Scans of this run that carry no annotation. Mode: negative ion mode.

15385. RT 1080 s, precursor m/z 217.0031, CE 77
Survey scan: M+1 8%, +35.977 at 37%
| m/z | rel. int. |
|---|---|
| 59.0139 | 100 |
| 88.1209 | 13 |
| 91.9665 | 12 |
| 174.9927 | 34 |

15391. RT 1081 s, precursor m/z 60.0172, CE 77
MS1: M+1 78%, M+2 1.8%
| m/z | rel. int. |
|---|---|
| 60.0173 | 100 |

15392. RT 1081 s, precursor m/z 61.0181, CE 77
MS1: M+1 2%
| m/z | rel. int. |
|---|---|
| 41.9955 | 1 |
| 61.0181 | 100 |

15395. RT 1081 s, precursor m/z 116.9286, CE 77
| m/z | rel. int. |
|---|---|
| 49.5497 | 2 |
| 57.7682 | 2 |
| 73.0296 | 4 |
| 74.2399 | 2 |
| 99.9259 | 35 |
| 116.9286 | 100 |

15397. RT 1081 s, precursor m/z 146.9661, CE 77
| m/z | rel. int. |
|---|---|
| 44.7616 | 2 |
| 45.9935 | 5 |
| 47.3590 | 2 |
| 52.5794 | 2 |
| 61.9884 | 100 |
| 64.8327 | 3 |
| 90.8097 | 2 |

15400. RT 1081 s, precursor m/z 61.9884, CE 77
| m/z | rel. int. |
|---|---|
| 45.9935 | 7 |
| 61.9884 | 100 |

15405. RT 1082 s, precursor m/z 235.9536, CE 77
| m/z | rel. int. |
|---|---|
| 53.8963 | 83 |
| 59.0140 | 100 |
| 93.9370 | 97 |
| 100.0740 | 82 |

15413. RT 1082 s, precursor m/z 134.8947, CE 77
| m/z | rel. int. |
|---|---|
| 45.8793 | 6 |
| 46.2434 | 5 |
| 70.5529 | 6 |
| 99.9259 | 12 |
| 134.8947 | 100 |

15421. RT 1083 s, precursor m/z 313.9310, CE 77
| m/z | rel. int. |
|---|---|
| 52.9155 | 11 |
| 56.5697 | 10 |
| 57.1658 | 12 |
| 61.9885 | 100 |
| 93.1678 | 12 |
| 250.5056 | 11 |
| 270.1633 | 11 |

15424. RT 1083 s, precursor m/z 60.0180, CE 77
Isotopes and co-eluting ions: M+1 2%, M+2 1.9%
| m/z | rel. int. |
|---|---|
| 60.0173 | 100 |

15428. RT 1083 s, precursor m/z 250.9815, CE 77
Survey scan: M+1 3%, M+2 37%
| m/z | rel. int. |
|---|---|
| 74.1022 | 78 |
| 89.9193 | 87 |
| 100.0884 | 80 |
| 108.5949 | 73 |
| 111.3154 | 86 |
| 116.2764 | 76 |
| 131.7268 | 100 |
| 172.5616 | 93 |
| 190.6496 | 81 |

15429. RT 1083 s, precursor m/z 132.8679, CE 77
| m/z | rel. int. |
|---|---|
| 71.0141 | 29 |
| 89.0253 | 7 |
| 115.0036 | 55 |
| 132.8679 | 100 |

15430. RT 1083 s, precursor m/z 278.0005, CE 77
| m/z | rel. int. |
|---|---|
| 51.8851 | 100 |
| 62.5724 | 74 |
| 74.0571 | 74 |

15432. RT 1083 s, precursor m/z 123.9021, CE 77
| m/z | rel. int. |
|---|---|
| 41.0146 | 19 |
| 41.9987 | 13 |
| 46.9265 | 12 |
| 94.0299 | 19 |
| 123.9021 | 100 |

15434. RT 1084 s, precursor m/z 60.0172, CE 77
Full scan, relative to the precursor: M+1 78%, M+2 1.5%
| m/z | rel. int. |
|---|---|
| 59.9854 | 1 |
| 60.0173 | 100 |

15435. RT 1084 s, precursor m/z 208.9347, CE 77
| m/z | rel. int. |
|---|---|
| 67.8127 | 100 |

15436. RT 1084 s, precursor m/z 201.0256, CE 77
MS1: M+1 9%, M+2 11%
| m/z | rel. int. |
|---|---|
| 59.0139 | 100 |
| 116.8777 | 3 |
| 157.0361 | 5 |
| 201.0264 | 7 |

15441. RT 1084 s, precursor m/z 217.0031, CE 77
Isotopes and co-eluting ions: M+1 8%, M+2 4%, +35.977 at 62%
| m/z | rel. int. |
|---|---|
| 59.0139 | 100 |
| 59.5391 | 21 |
| 61.2453 | 17 |
| 79.9754 | 16 |

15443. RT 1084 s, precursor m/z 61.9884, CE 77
| m/z | rel. int. |
|---|---|
| 45.9935 | 6 |
| 61.9884 | 100 |

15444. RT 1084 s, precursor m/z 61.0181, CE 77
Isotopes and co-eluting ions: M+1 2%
| m/z | rel. int. |
|---|---|
| 61.0181 | 100 |

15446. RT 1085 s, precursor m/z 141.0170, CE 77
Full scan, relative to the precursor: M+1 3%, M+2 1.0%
| m/z | rel. int. |
|---|---|
| 59.0139 | 100 |
| 68.0892 | 1 |
| 73.9751 | 1 |

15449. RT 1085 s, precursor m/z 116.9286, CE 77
| m/z | rel. int. |
|---|---|
| 66.8884 | 2 |
| 73.0296 | 2 |
| 99.9259 | 42 |
| 116.9287 | 100 |

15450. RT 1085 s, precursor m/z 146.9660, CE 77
| m/z | rel. int. |
|---|---|
| 45.9935 | 6 |
| 52.5027 | 2 |
| 60.1912 | 2 |
| 61.9884 | 100 |
| 67.2537 | 3 |
| 78.9357 | 2 |
| 104.3419 | 2 |
| 136.3375 | 3 |

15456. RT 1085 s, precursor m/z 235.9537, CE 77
| m/z | rel. int. |
|---|---|
| 51.2245 | 75 |
| 56.0791 | 90 |
| 65.2775 | 80 |
| 69.4819 | 82 |
| 98.6842 | 100 |
| 108.1789 | 79 |
| 161.6306 | 90 |
| 172.9998 | 91 |
| 228.5068 | 81 |

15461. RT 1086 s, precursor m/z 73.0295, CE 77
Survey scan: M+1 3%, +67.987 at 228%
| m/z | rel. int. |
|---|---|
| 40.0875 | 4 |
| 73.0296 | 100 |

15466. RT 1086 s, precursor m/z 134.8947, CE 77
| m/z | rel. int. |
|---|---|
| 91.9542 | 5 |
| 99.9259 | 15 |
| 134.8949 | 100 |

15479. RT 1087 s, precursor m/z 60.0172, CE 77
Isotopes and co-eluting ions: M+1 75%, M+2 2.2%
| m/z | rel. int. |
|---|---|
| 59.0140 | 1 |
| 59.9854 | 1 |
| 60.0173 | 100 |

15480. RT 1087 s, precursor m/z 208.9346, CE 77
| m/z | rel. int. |
|---|---|
| 54.2880 | 92 |
| 72.7282 | 100 |
| 82.9388 | 90 |
| 85.5890 | 93 |
| 206.1752 | 98 |

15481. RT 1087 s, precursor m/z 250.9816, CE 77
| m/z | rel. int. |
|---|---|
| 125.6616 | 100 |
| 130.8983 | 87 |

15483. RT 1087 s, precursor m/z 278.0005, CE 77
| m/z | rel. int. |
|---|---|
| 52.1834 | 100 |
| 52.5121 | 92 |
| 68.0677 | 90 |

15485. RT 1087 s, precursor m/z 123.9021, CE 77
| m/z | rel. int. |
|---|---|
| 41.0146 | 16 |
| 82.0411 | 12 |
| 88.9539 | 12 |
| 94.0301 | 18 |
| 123.9022 | 100 |

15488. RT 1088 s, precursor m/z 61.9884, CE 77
| m/z | rel. int. |
|---|---|
| 45.9935 | 6 |
| 61.9884 | 100 |

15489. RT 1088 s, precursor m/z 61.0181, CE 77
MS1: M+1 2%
| m/z | rel. int. |
|---|---|
| 58.9218 | 1 |
| 61.0181 | 100 |

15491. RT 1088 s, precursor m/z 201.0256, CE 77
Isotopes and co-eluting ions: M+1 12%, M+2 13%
| m/z | rel. int. |
|---|---|
| 45.1942 | 6 |
| 59.0139 | 100 |
| 201.0238 | 5 |

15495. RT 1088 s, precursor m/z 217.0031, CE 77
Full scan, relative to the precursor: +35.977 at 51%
| m/z | rel. int. |
|---|---|
| 48.4365 | 15 |
| 48.6457 | 18 |
| 51.6950 | 15 |
| 59.0139 | 100 |
| 118.7166 | 16 |
| 170.0662 | 17 |
| 185.6286 | 15 |

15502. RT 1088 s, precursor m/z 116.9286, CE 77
| m/z | rel. int. |
|---|---|
| 43.1742 | 2 |
| 46.7803 | 2 |
| 58.5206 | 2 |
| 73.0296 | 3 |
| 99.9260 | 37 |
| 116.9286 | 100 |

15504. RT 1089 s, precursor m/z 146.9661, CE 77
| m/z | rel. int. |
|---|---|
| 44.7352 | 3 |
| 45.9936 | 4 |
| 47.3817 | 2 |
| 52.3579 | 3 |
| 61.9884 | 100 |

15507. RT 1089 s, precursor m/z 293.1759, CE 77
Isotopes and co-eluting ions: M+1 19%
| m/z | rel. int. |
|---|---|
| 71.0142 | 8 |
| 147.1747 | 7 |
| 153.9950 | 9 |
| 156.0291 | 7 |
| 192.1160 | 9 |
| 220.1474 | 58 |
| 221.1550 | 100 |
| 236.1053 | 63 |
| 274.8811 | 19 |

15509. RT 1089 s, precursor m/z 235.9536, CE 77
| m/z | rel. int. |
|---|---|
| 128.1548 | 67 |
| 173.9053 | 100 |
| 209.8654 | 74 |
| 224.1295 | 74 |

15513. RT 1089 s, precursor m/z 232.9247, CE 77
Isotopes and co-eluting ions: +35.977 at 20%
| m/z | rel. int. |
|---|---|
| 154.9476 | 25 |
| 213.7644 | 8 |
| 214.9144 | 100 |
| 232.9251 | 42 |

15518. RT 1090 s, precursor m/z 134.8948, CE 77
| m/z | rel. int. |
|---|---|
| 40.8714 | 4 |
| 48.6107 | 4 |
| 49.5049 | 4 |
| 54.7782 | 5 |
| 62.5004 | 4 |
| 64.1572 | 4 |
| 99.9261 | 15 |
| 113.8224 | 5 |
| 123.5042 | 5 |
| 134.8947 | 100 |

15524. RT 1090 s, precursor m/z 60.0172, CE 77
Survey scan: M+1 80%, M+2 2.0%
| m/z | rel. int. |
|---|---|
| 60.0173 | 100 |

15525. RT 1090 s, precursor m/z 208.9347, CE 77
| m/z | rel. int. |
|---|---|
| 48.9087 | 100 |
| 65.4408 | 97 |
| 75.0680 | 93 |
| 114.9355 | 84 |

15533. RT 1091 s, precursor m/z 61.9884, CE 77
| m/z | rel. int. |
|---|---|
| 45.9935 | 7 |
| 61.9884 | 100 |

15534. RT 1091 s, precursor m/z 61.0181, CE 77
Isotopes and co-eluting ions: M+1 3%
| m/z | rel. int. |
|---|---|
| 60.9933 | 1 |
| 61.0181 | 100 |

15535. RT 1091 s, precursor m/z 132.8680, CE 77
| m/z | rel. int. |
|---|---|
| 46.9780 | 7 |
| 65.0145 | 8 |
| 71.0142 | 8 |
| 115.0038 | 34 |
| 132.8680 | 100 |

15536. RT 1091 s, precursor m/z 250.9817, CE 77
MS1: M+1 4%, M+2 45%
| m/z | rel. int. |
|---|---|
| 80.1849 | 100 |
| 113.5811 | 98 |
| 129.8427 | 85 |
| 156.8414 | 89 |

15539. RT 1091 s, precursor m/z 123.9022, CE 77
| m/z | rel. int. |
|---|---|
| 41.0147 | 19 |
| 51.0575 | 16 |
| 123.9023 | 100 |

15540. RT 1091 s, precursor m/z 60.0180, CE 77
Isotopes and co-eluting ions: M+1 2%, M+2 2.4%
| m/z | rel. int. |
|---|---|
| 59.9855 | 1 |
| 60.0173 | 100 |

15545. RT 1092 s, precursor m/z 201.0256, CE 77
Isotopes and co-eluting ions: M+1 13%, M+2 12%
| m/z | rel. int. |
|---|---|
| 51.5886 | 6 |
| 59.0139 | 100 |
| 96.7970 | 6 |
| 109.9957 | 7 |
| 112.1800 | 7 |
| 167.5934 | 7 |

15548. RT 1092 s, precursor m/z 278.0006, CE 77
| m/z | rel. int. |
|---|---|
| 61.9890 | 100 |
| 64.9647 | 82 |
| 77.1363 | 73 |
| 77.8016 | 93 |
| 111.3772 | 90 |
| 165.0561 | 87 |

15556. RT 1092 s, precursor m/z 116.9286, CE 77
| m/z | rel. int. |
|---|---|
| 54.0965 | 2 |
| 73.0296 | 2 |
| 87.2854 | 2 |
| 90.2991 | 2 |
| 99.9260 | 36 |
| 116.9287 | 100 |

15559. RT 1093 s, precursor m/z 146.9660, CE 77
| m/z | rel. int. |
|---|---|
| 44.0210 | 2 |
| 45.9935 | 4 |
| 61.9884 | 100 |
| 133.9983 | 3 |

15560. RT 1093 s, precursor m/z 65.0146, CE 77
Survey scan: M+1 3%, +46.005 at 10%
| m/z | rel. int. |
|---|---|
| 62.7926 | 2 |
| 65.0146 | 100 |

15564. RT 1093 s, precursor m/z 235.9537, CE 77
| m/z | rel. int. |
|---|---|
| 50.5935 | 99 |
| 73.1865 | 95 |
| 78.7801 | 93 |
| 106.8870 | 97 |
| 112.7751 | 100 |
| 159.6056 | 92 |

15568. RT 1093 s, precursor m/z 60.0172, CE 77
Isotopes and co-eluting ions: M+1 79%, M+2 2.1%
| m/z | rel. int. |
|---|---|
| 59.9856 | 1 |
| 60.0173 | 100 |

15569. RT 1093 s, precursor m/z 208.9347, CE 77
| m/z | rel. int. |
|---|---|
| 48.2254 | 85 |
| 76.6296 | 94 |
| 84.3045 | 92 |
| 90.3514 | 88 |
| 180.2042 | 100 |

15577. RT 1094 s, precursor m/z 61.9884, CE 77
| m/z | rel. int. |
|---|---|
| 45.9935 | 7 |
| 61.9884 | 100 |

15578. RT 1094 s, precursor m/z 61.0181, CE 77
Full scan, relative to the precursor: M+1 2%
| m/z | rel. int. |
|---|---|
| 60.9931 | 1 |
| 61.0181 | 100 |

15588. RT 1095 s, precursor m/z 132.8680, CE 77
| m/z | rel. int. |
|---|---|
| 61.9380 | 6 |
| 71.0139 | 14 |
| 115.0037 | 21 |
| 132.8680 | 100 |

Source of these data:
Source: Escherichia coli
Acquired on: Thermo Orbitrap Exploris 240
Preparation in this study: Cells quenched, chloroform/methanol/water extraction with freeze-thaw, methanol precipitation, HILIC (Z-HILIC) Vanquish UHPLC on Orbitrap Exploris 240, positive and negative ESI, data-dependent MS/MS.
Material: bacterial cell pellet
Time: 2 h
Strain: clinical isolate
Treatment: untreated growth control
Sample: sample source: E coli bacteria medium supernatant
Data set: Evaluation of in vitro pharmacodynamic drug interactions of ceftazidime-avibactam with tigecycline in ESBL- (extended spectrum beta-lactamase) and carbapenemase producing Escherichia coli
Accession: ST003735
